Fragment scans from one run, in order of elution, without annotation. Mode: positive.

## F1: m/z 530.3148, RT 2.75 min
peak	m/z (Th)	RelativeIntensity
1	239.080	19
2	292.171	18
3	329.137	23
4	337.203	31
5	358.174	24
6	380.224	27
7	436.728	21
8	478.945	21
9	487.301	19
10	530.315	100

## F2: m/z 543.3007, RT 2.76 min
peak	m/z (Th)	RelativeIntensity
1	99.043	20
2	177.111	25
3	218.135	19
4	239.150	14
5	262.161	21
6	349.180	17
7	350.220	21
8	488.280	12
9	510.000	12
10	543.301	100

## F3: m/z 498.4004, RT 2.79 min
peak	m/z (Th)	RelativeIntensity
1	209.163	5
2	226.195	4
3	322.247	6
4	341.261	3
5	380.699	2
6	435.333	34
7	436.331	10
8	453.341	100
9	454.345	33
10	455.349	7

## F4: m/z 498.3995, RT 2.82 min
peak	m/z (Th)	RelativeIntensity
1	160.095	7
2	209.162	10
3	227.173	9
4	293.150	8
5	322.251	9
6	323.258	12
7	435.332	14
8	436.343	6
9	453.341	100
10	454.344	32

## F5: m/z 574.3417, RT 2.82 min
peak	m/z (Th)	RelativeIntensity
1	171.111	21
2	205.138	19
3	248.142	19
4	292.172	54
5	336.202	46
6	380.226	67
7	546.083	17
8	571.265	22
9	572.315	18
10	574.343	100

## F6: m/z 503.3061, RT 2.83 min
peak	m/z (Th)	RelativeIntensity
1	130.046	35
2	133.084	100
3	133.100	36
4	159.088	31
5	190.109	38
6	296.117	48
7	353.211	37
8	371.230	31
9	462.252	32
10	500.000	34

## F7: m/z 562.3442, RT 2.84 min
peak	m/z (Th)	RelativeIntensity
1	103.036	12
2	111.044	20
3	133.085	17
4	191.088	12
5	219.128	16
6	468.727	15
7	543.302	22
8	557.244	15
9	560.327	19
10	562.344	100

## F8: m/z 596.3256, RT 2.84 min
peak	m/z (Th)	RelativeIntensity
1	183.098	17
2	413.661	14
3	492.522	13
4	498.344	14
5	560.602	15
6	563.525	16
7	571.309	19
8	575.308	14
9	594.823	22
10	596.318	100

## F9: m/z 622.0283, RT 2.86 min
peak	m/z (Th)	RelativeIntensity
1	228.927	7
2	229.908	7
3	266.124	7
4	290.930	12
5	293.048	8
6	378.051	7
7	407.196	7
8	469.268	7
9	570.992	9
10	622.029	100

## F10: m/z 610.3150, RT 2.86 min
peak	m/z (Th)	RelativeIntensity
1	175.097	71
2	271.148	74
3	291.097	75
4	325.035	84
5	336.705	100
6	352.190	77
7	412.180	69
8	423.222	70
9	561.247	78
10	591.394	88

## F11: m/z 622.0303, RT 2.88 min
peak	m/z (Th)	RelativeIntensity
1	265.945	5
2	292.181	7
3	380.248	7
4	393.976	8
5	558.012	8
6	569.319	11
7	574.341	6
8	619.369	21
9	620.380	10
10	622.028	100

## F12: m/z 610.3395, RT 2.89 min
peak	m/z (Th)	RelativeIntensity
1	136.074	19
2	199.066	19
3	261.135	26
4	281.031	18
5	330.167	25
6	358.077	22
7	573.296	19
8	606.573	31
9	607.227	22
10	610.348	100

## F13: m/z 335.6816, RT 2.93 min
peak	m/z (Th)	RelativeIntensity
1	89.059	50
2	133.091	54
3	147.099	59
4	166.085	100
5	167.091	53
6	171.115	71
7	189.159	45
8	201.120	46
9	222.177	49
10	327.172	68

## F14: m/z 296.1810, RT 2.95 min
peak	m/z (Th)	RelativeIntensity
1	89.058	53
2	133.085	100
3	134.087	16
4	175.071	11
5	177.111	41
6	178.111	10
7	215.876	10
8	221.140	15
9	261.105	10
10	296.185	11

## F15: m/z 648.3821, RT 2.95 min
peak	m/z (Th)	RelativeIntensity
1	129.104	21
2	133.083	42
3	263.160	21
4	349.183	21
5	394.242	25
6	395.245	27
7	631.346	44
8	632.372	49
9	633.380	49
10	648.382	100

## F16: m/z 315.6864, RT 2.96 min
peak	m/z (Th)	RelativeIntensity
1	89.058	59
2	133.085	88
3	188.102	33
4	210.118	47
5	218.101	36
6	232.136	37
7	262.126	30
8	271.133	59
9	293.145	32
10	307.174	100

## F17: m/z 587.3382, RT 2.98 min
peak	m/z (Th)	RelativeIntensity
1	87.046	58
2	297.976	54
3	300.159	46
4	313.133	52
5	436.243	99
6	437.253	57
7	499.305	48
8	518.303	78
9	584.264	100
10	585.268	60

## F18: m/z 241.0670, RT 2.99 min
peak	m/z (Th)	RelativeIntensity
1	181.044	40
2	195.069	7
3	208.134	8
4	221.094	12
5	241.068	100

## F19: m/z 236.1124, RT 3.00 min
peak	m/z (Th)	RelativeIntensity
1	131.975	14
2	142.098	20
3	159.062	100
4	219.098	6
5	219.160	9

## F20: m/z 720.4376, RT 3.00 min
peak	m/z (Th)	RelativeIntensity
1	133.086	8
2	155.069	8
3	177.111	9
4	336.200	6
5	468.281	6
6	675.370	11
7	676.399	13
8	677.413	7
9	706.420	24
10	720.439	100

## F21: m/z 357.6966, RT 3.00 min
peak	m/z (Th)	RelativeIntensity
1	87.042	66
2	89.058	83
3	99.048	58
4	178.113	68
5	186.084	55
6	261.131	100
7	303.135	52
8	305.143	66
9	326.156	58
10	349.191	59

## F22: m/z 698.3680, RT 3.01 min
peak	m/z (Th)	RelativeIntensity
1	228.123	6
2	287.054	5
3	301.178	4
4	313.194	6
5	318.050	4
6	327.207	6
7	642.774	5
8	645.800	5
9	688.625	5
10	698.369	100

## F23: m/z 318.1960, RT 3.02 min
peak	m/z (Th)	RelativeIntensity
1	87.042	9
2	89.060	40
3	130.085	7
4	133.084	100
5	154.101	11
6	155.100	16
7	164.103	9
8	177.110	66
9	193.045	11
10	239.148	9

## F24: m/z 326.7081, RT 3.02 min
peak	m/z (Th)	RelativeIntensity
1	89.063	14
2	111.072	12
3	124.085	15
4	133.084	100
5	177.112	27
6	199.122	14
7	221.132	24
8	283.174	13
9	309.204	13
10	318.195	35

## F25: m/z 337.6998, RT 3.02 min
peak	m/z (Th)	RelativeIntensity
1	89.058	49
2	133.085	100
3	144.076	73
4	166.091	55
5	177.112	39
6	205.092	33
7	232.128	99
8	329.118	30
9	329.188	59
10	330.188	30

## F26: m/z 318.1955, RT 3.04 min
peak	m/z (Th)	RelativeIntensity
1	89.057	90
2	124.082	40
3	125.133	48
4	133.089	54
5	177.111	69
6	205.040	44
7	216.950	43
8	243.153	100
9	244.136	52
10	283.179	44

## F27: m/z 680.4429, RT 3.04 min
peak	m/z (Th)	RelativeIntensity
1	133.085	22
2	210.105	7
3	366.878	6
4	396.259	9
5	397.250	6
6	460.199	6
7	635.396	9
8	663.393	6
9	671.186	8
10	680.446	100

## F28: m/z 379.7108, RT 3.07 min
peak	m/z (Th)	RelativeIntensity
1	89.058	50
2	133.087	33
3	184.132	22
4	274.140	32
5	287.166	22
6	305.222	24
7	318.159	23
8	350.188	23
9	360.203	30
10	371.198	100

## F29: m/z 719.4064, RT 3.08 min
peak	m/z (Th)	RelativeIntensity
1	155.084	12
2	197.080	12
3	321.662	12
4	324.162	11
5	362.726	17
6	457.492	13
7	525.310	11
8	627.251	11
9	717.371	100
10	719.410	44

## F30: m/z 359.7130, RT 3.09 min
peak	m/z (Th)	RelativeIntensity
1	89.057	100
2	133.085	71
3	166.089	41
4	177.111	58
5	227.177	27
6	232.128	20
7	340.710	25
8	341.220	22
9	351.203	66
10	351.703	46

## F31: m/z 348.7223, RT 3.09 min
peak	m/z (Th)	RelativeIntensity
1	89.060	100
2	133.083	61
3	177.110	51
4	199.124	13
5	219.117	22
6	221.130	22
7	227.188	12
8	265.156	21
9	340.211	25
10	340.703	14

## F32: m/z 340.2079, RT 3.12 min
peak	m/z (Th)	RelativeIntensity
1	133.088	100
2	177.115	32
3	195.121	19
4	205.140	16
5	208.034	15
6	239.233	18
7	241.117	16
8	243.087	17
9	259.156	16
10	259.218	26

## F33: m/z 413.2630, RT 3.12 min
peak	m/z (Th)	RelativeIntensity
1	90.063	32
2	111.046	29
3	147.101	34
4	175.126	37
5	188.078	33
6	205.097	40
7	226.105	62
8	227.054	43
9	227.088	35
10	228.123	100

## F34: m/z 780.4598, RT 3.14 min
peak	m/z (Th)	RelativeIntensity
1	111.040	16
2	261.145	17
3	434.856	13
4	435.138	14
5	678.368	15
6	763.436	25
7	778.160	23
8	778.408	12
9	778.777	14
10	780.454	100

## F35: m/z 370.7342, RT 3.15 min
peak	m/z (Th)	RelativeIntensity
1	89.058	73
2	131.072	15
3	133.086	100
4	134.089	29
5	177.110	89
6	188.107	16
7	221.138	29
8	243.150	21
9	265.162	13
10	362.224	45

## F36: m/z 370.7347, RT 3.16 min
peak	m/z (Th)	RelativeIntensity
1	89.060	100
2	133.085	98
3	177.114	53
4	178.112	24
5	185.959	17
6	221.137	39
7	239.151	17
8	244.154	29
9	350.219	24
10	362.221	69

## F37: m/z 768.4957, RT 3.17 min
peak	m/z (Th)	RelativeIntensity
1	177.111	19
2	265.157	12
3	307.170	13
4	349.736	14
5	536.149	13
6	598.007	18
7	626.879	13
8	631.998	12
9	639.335	14
10	768.496	100

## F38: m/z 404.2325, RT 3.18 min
peak	m/z (Th)	RelativeIntensity
1	89.058	89
2	99.043	22
3	111.041	16
4	133.085	100
5	134.089	19
6	177.108	41
7	210.113	18
8	219.128	26
9	327.198	21
10	404.236	21

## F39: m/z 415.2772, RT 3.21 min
peak	m/z (Th)	RelativeIntensity
1	120.082	23
2	133.086	100
3	179.105	23
4	219.119	31
5	223.145	30
6	245.120	21
7	346.993	23
8	351.179	25
9	354.222	24
10	409.734	25

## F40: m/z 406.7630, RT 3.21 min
peak	m/z (Th)	RelativeIntensity
1	133.084	58
2	134.094	18
3	177.118	26
4	224.206	14
5	283.174	18
6	379.038	16
7	390.181	16
8	391.172	15
9	396.242	17
10	405.243	100

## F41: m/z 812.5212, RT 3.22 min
peak	m/z (Th)	RelativeIntensity
1	214.154	86
2	228.127	90
3	241.113	74
4	280.143	73
5	334.066	72
6	609.190	95
7	635.201	88
8	795.716	80
9	809.297	88
10	810.443	100

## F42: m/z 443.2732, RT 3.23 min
peak	m/z (Th)	RelativeIntensity
1	89.059	100
2	133.086	83
3	177.108	36
4	283.178	23
5	285.174	21
6	426.233	45
7	426.753	44
8	434.755	59
9	435.262	44
10	437.242	43

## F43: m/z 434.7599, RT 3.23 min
peak	m/z (Th)	RelativeIntensity
1	87.046	38
2	89.057	26
3	90.062	28
4	129.050	27
5	133.088	100
6	252.153	28
7	263.150	27
8	307.180	26
9	371.230	27
10	426.240	41

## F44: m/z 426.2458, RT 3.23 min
peak	m/z (Th)	RelativeIntensity
1	89.059	94
2	129.057	20
3	133.085	100
4	151.094	27
5	177.114	61
6	181.097	22
7	195.121	25
8	239.147	23
9	241.132	42
10	263.159	33

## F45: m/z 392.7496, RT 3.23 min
peak	m/z (Th)	RelativeIntensity
1	89.059	85
2	103.036	100
3	133.086	89
4	177.110	65
5	221.136	36
6	227.170	56
7	265.164	47
8	305.163	34
9	388.163	36
10	390.203	38

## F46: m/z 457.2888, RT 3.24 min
peak	m/z (Th)	RelativeIntensity
1	89.058	100
2	161.097	68
3	189.038	67
4	275.082	62
5	318.137	72
6	373.840	66
7	383.098	61
8	415.197	59
9	425.191	59
10	426.221	71

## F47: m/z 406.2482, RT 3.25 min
peak	m/z (Th)	RelativeIntensity
1	89.058	55
2	91.073	10
3	117.088	9
4	133.085	100
5	134.088	10
6	155.095	15
7	177.110	60
8	193.049	21
9	221.138	19
10	406.248	22

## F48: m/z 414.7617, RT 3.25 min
peak	m/z (Th)	RelativeIntensity
1	89.059	100
2	131.071	18
3	133.088	81
4	177.109	85
5	199.126	14
6	221.137	25
7	397.247	15
8	406.247	26
9	406.749	29
10	413.208	11

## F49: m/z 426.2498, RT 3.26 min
peak	m/z (Th)	RelativeIntensity
1	89.059	56
2	133.086	84
3	177.111	68
4	232.126	40
5	241.141	39
6	254.142	43
7	406.757	67
8	407.251	31
9	417.247	100
10	417.747	61

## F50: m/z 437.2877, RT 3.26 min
peak	m/z (Th)	RelativeIntensity
1	89.059	100
2	133.084	53
3	173.080	35
4	182.082	34
5	221.144	39
6	265.164	39
7	307.178	33
8	309.212	52
9	327.211	32
10	426.245	34

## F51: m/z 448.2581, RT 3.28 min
peak	m/z (Th)	RelativeIntensity
1	87.043	31
2	89.055	65
3	111.043	20
4	115.075	20
5	131.074	24
6	133.083	100
7	177.110	94
8	179.867	24
9	287.154	24
10	351.202	38

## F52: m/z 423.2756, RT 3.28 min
peak	m/z (Th)	RelativeIntensity
1	89.057	100
2	103.036	41
3	133.084	82
4	151.076	33
5	191.115	26
6	261.139	29
7	287.017	31
8	358.226	30
9	406.755	64
10	414.781	37

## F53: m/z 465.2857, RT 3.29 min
peak	m/z (Th)	RelativeIntensity
1	89.056	73
2	133.084	100
3	177.109	30
4	347.164	30
5	445.216	29
6	448.254	48
7	456.771	51
8	457.778	40
9	459.252	77
10	459.756	34

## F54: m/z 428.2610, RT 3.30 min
peak	m/z (Th)	RelativeIntensity
1	87.041	9
2	89.058	79
3	131.070	10
4	133.085	100
5	155.099	17
6	175.094	8
7	177.112	56
8	199.124	8
9	221.140	23
10	283.168	8

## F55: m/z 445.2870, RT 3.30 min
peak	m/z (Th)	RelativeIntensity
1	89.058	47
2	133.085	100
3	177.109	50
4	232.126	27
5	243.155	26
6	427.288	31
7	436.776	63
8	437.274	29
9	439.251	52
10	439.757	34

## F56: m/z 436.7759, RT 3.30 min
peak	m/z (Th)	RelativeIntensity
1	89.059	50
2	133.086	100
3	155.100	15
4	177.115	81
5	194.142	17
6	199.124	21
7	221.136	28
8	243.147	23
9	428.268	28
10	435.228	16

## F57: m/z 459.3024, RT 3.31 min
peak	m/z (Th)	RelativeIntensity
1	89.058	100
2	94.046	34
3	132.100	35
4	158.089	35
5	182.078	41
6	355.232	42
7	425.055	38
8	431.726	37
9	450.790	48
10	457.336	43

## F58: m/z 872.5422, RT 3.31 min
peak	m/z (Th)	RelativeIntensity
1	133.085	18
2	177.115	9
3	219.123	16
4	221.011	6
5	314.141	6
6	346.667	6
7	501.241	6
8	507.980	6
9	612.166	8
10	872.543	100

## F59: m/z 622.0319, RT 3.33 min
peak	m/z (Th)	RelativeIntensity
1	129.101	9
2	228.110	8
3	457.978	8
4	477.975	8
5	540.000	9
6	611.854	9
7	612.376	8
8	619.863	7
9	620.391	12
10	622.030	100

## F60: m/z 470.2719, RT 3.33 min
peak	m/z (Th)	RelativeIntensity
1	89.057	29
2	130.064	20
3	133.085	100
4	134.088	20
5	166.091	23
6	177.122	33
7	221.144	20
8	243.145	26
9	386.819	23
10	461.263	31

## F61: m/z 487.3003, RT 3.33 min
peak	m/z (Th)	RelativeIntensity
1	87.042	88
2	87.063	44
3	133.084	100
4	199.120	48
5	329.191	49
6	347.161	42
7	418.293	43
8	470.773	58
9	478.790	97
10	481.255	98

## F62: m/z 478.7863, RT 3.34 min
peak	m/z (Th)	RelativeIntensity
1	89.058	90
2	111.044	36
3	133.087	100
4	171.113	27
5	441.142	49
6	458.215	34
7	469.770	37
8	470.787	29
9	476.251	32
10	477.252	27

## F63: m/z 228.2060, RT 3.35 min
peak	m/z (Th)	RelativeIntensity
1	183.149	100
2	184.162	52
3	199.181	65

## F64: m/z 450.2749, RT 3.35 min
peak	m/z (Th)	RelativeIntensity
1	89.058	53
2	133.085	100
3	134.091	13
4	155.100	13
5	175.094	11
6	177.112	47
7	193.050	24
8	221.133	14
9	265.163	13
10	450.276	8

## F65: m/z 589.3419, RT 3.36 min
peak	m/z (Th)	RelativeIntensity
1	89.058	100
2	133.086	66
3	217.085	33
4	219.124	34
5	360.078	35
6	371.230	48
7	375.197	35
8	382.235	38
9	523.795	32
10	589.344	38

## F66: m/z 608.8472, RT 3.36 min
peak	m/z (Th)	RelativeIntensity
1	133.084	100
2	177.111	54
3	239.151	40
4	283.180	38
5	375.200	32
6	597.854	39
7	598.362	37
8	600.333	32
9	600.834	38
10	606.876	36

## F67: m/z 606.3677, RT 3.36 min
peak	m/z (Th)	RelativeIntensity
1	217.100	47
2	239.147	41
3	283.177	39
4	307.178	31
5	349.176	42
6	375.194	33
7	597.856	100
8	598.362	32
9	600.334	93
10	606.374	32

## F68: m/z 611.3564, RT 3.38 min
peak	m/z (Th)	RelativeIntensity
1	133.084	100
2	177.109	54
3	239.147	16
4	244.127	20
5	283.170	35
6	327.198	27
7	371.230	20
8	394.210	15
9	404.246	17
10	437.234	19

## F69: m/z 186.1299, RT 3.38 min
peak	m/z (Th)	RelativeIntensity
1	116.970	24
2	143.991	22
3	145.103	35
4	145.117	25
5	146.960	25
6	147.098	24
7	158.112	22
8	163.115	26
9	163.934	27
10	186.126	100

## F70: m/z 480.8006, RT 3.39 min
peak	m/z (Th)	RelativeIntensity
1	89.059	53
2	133.086	100
3	175.091	22
4	177.112	34
5	221.134	34
6	228.116	10
7	295.689	10
8	298.166	12
9	309.191	12
10	346.226	13

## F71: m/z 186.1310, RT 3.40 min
peak	m/z (Th)	RelativeIntensity
1	99.062	100
2	103.083	77
3	127.088	56
4	141.090	54
5	144.914	57
6	145.081	61
7	151.108	64
8	162.904	69
9	163.115	96
10	164.982	66

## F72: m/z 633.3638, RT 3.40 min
peak	m/z (Th)	RelativeIntensity
1	89.056	20
2	133.083	100
3	177.107	45
4	221.138	15
5	239.150	20
6	283.173	18
7	375.194	16
8	622.349	22
9	622.848	15
10	633.365	78

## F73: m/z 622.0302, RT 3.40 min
peak	m/z (Th)	RelativeIntensity
1	81.034	6
2	177.110	8
3	289.936	8
4	331.204	6
5	349.181	9
6	385.183	7
7	393.964	8
8	426.253	7
9	540.033	12
10	622.029	100

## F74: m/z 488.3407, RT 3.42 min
peak	m/z (Th)	RelativeIntensity
1	89.058	95
2	103.042	35
3	133.083	94
4	147.101	100
5	175.102	35
6	177.114	85
7	221.135	41
8	276.174	40
9	480.796	54
10	486.319	75

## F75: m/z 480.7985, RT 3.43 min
peak	m/z (Th)	RelativeIntensity
1	89.057	91
2	133.085	100
3	177.112	69
4	221.137	32
5	250.141	38
6	349.168	36
7	451.286	35
8	453.541	34
9	466.948	41
10	478.267	46

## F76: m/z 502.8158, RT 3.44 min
peak	m/z (Th)	RelativeIntensity
1	89.058	63
2	133.085	100
3	175.098	25
4	177.113	56
5	210.117	18
6	221.140	30
7	232.134	23
8	265.164	32
9	333.060	24
10	481.291	19

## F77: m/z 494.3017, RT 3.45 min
peak	m/z (Th)	RelativeIntensity
1	102.064	77
2	133.084	100
3	159.087	42
4	177.127	49
5	193.053	39
6	221.141	61
7	237.141	45
8	309.124	37
9	353.213	41
10	473.235	39

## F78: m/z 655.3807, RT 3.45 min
peak	m/z (Th)	RelativeIntensity
1	113.060	22
2	133.085	100
3	177.112	100
4	221.133	25
5	239.148	24
6	284.178	20
7	311.087	23
8	333.061	25
9	426.748	20
10	463.266	33

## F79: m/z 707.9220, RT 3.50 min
peak	m/z (Th)	RelativeIntensity
1	133.087	77
2	177.115	100
3	283.172	37
4	349.190	33
5	419.238	48
6	525.293	43
7	679.978	39
8	699.914	43
9	704.135	39
10	707.925	53

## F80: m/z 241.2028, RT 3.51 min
peak	m/z (Th)	RelativeIntensity
1	123.031	11
2	123.082	15
3	123.117	30
4	126.029	18
5	135.112	13
6	167.069	9
7	176.078	16
8	188.099	11
9	205.014	17
10	241.203	100

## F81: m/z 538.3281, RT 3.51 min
peak	m/z (Th)	RelativeIntensity
1	89.057	100
2	102.067	37
3	133.087	82
4	177.110	73
5	193.047	34
6	199.125	28
7	221.136	48
8	243.151	28
9	520.253	36
10	536.590	24

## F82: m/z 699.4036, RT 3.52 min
peak	m/z (Th)	RelativeIntensity
1	131.073	45
2	133.081	78
3	221.139	53
4	309.184	40
5	501.278	39
6	653.350	39
7	655.398	51
8	671.323	40
9	696.406	40
10	699.399	100

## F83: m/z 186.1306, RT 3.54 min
peak	m/z (Th)	RelativeIntensity
1	95.082	18
2	122.102	27
3	127.096	17
4	128.087	14
5	132.088	17
6	141.996	14
7	163.111	58
8	163.946	31
9	164.118	13
10	186.128	100

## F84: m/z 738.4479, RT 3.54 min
peak	m/z (Th)	RelativeIntensity
1	133.084	95
2	155.070	43
3	437.254	68
4	708.170	44
5	729.934	46
6	730.445	55
7	731.456	48
8	732.409	47
9	735.722	57
10	738.442	100

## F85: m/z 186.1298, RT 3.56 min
peak	m/z (Th)	RelativeIntensity
1	115.036	11
2	121.004	11
3	139.112	11
4	142.085	13
5	145.108	13
6	163.113	100
7	164.117	18
8	168.099	14
9	182.121	14
10	186.127	75

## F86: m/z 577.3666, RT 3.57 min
peak	m/z (Th)	RelativeIntensity
1	89.059	58
2	133.084	100
3	177.111	74
4	193.048	44
5	206.136	51
6	416.267	34
7	487.745	45
8	545.269	41
9	548.277	45
10	549.927	34

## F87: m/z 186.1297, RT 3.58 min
peak	m/z (Th)	RelativeIntensity
1	114.087	29
2	127.096	48
3	128.093	24
4	145.107	42
5	158.111	30
6	163.111	41
7	164.128	28
8	181.124	77
9	182.133	28
10	186.128	100

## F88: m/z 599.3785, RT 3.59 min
peak	m/z (Th)	RelativeIntensity
1	113.057	57
2	133.083	60
3	177.104	48
4	252.167	33
5	417.216	30
6	582.361	39
7	590.866	100
8	591.380	52
9	596.350	33
10	599.380	43

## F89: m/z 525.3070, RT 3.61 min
peak	m/z (Th)	RelativeIntensity
1	89.057	40
2	111.041	65
3	118.080	23
4	133.085	100
5	177.110	41
6	283.184	43
7	343.872	23
8	415.250	24
9	459.273	26
10	523.251	32

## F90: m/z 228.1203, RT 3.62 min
peak	m/z (Th)	RelativeIntensity
1	163.935	18
2	186.956	15
3	187.094	14
4	228.117	100

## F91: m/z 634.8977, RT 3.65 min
peak	m/z (Th)	RelativeIntensity
1	87.041	56
2	89.060	100
3	177.107	43
4	189.127	40
5	223.088	45
6	315.076	38
7	443.895	44
8	627.350	38
9	633.340	71
10	634.904	46

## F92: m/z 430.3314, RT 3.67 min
peak	m/z (Th)	RelativeIntensity
1	89.060	39
2	103.070	26
3	155.106	20
4	177.110	17
5	228.027	19
6	228.126	31
7	230.159	21
8	391.248	17
9	396.106	18
10	430.333	100

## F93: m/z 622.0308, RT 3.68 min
peak	m/z (Th)	RelativeIntensity
1	99.045	7
2	133.083	10
3	143.070	5
4	221.276	7
5	283.174	6
6	327.204	6
7	349.186	6
8	351.966	6
9	540.012	20
10	622.028	100

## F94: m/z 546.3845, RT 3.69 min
peak	m/z (Th)	RelativeIntensity
1	117.090	15
2	132.093	15
3	190.988	12
4	191.126	12
5	302.155	13
6	460.065	14
7	471.310	23
8	525.991	15
9	529.344	20
10	546.384	100

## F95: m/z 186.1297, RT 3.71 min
peak	m/z (Th)	RelativeIntensity
1	115.056	9
2	117.071	10
3	128.097	10
4	144.093	9
5	145.102	12
6	163.114	100
7	164.112	11
8	168.948	11
9	181.123	31
10	186.130	90

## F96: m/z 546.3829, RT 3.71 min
peak	m/z (Th)	RelativeIntensity
1	103.073	40
2	133.087	31
3	135.090	28
4	189.112	33
5	220.161	28
6	221.135	30
7	355.220	31
8	463.022	29
9	529.375	36
10	546.386	100

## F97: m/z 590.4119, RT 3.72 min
peak	m/z (Th)	RelativeIntensity
1	133.088	53
2	134.086	18
3	142.034	21
4	155.068	26
5	205.141	33
6	245.132	25
7	272.108	20
8	458.306	19
9	573.392	26
10	590.403	100

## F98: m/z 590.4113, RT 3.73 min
peak	m/z (Th)	RelativeIntensity
1	133.088	20
2	147.095	15
3	161.111	18
4	202.099	17
5	215.105	11
6	229.133	15
7	249.165	25
8	293.193	12
9	586.299	11
10	590.413	100

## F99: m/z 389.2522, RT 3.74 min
peak	m/z (Th)	RelativeIntensity
1	173.088	14
2	177.114	12
3	193.047	7
4	193.144	9
5	225.090	11
6	230.135	9
7	235.142	7
8	353.229	8
9	372.231	10
10	389.253	100

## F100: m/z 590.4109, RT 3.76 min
peak	m/z (Th)	RelativeIntensity
1	89.061	19
2	133.083	22
3	290.793	22
4	385.177	23
5	558.288	21
6	569.340	18
7	573.397	27
8	577.320	18
9	577.350	23
10	590.413	100

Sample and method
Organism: Homo sapiens
Acquired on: maXis
Preparation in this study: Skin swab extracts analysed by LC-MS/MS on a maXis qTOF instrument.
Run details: material: skin swab extract
Project: skin swabs
Keywords: skin swabs, lesions
Accession: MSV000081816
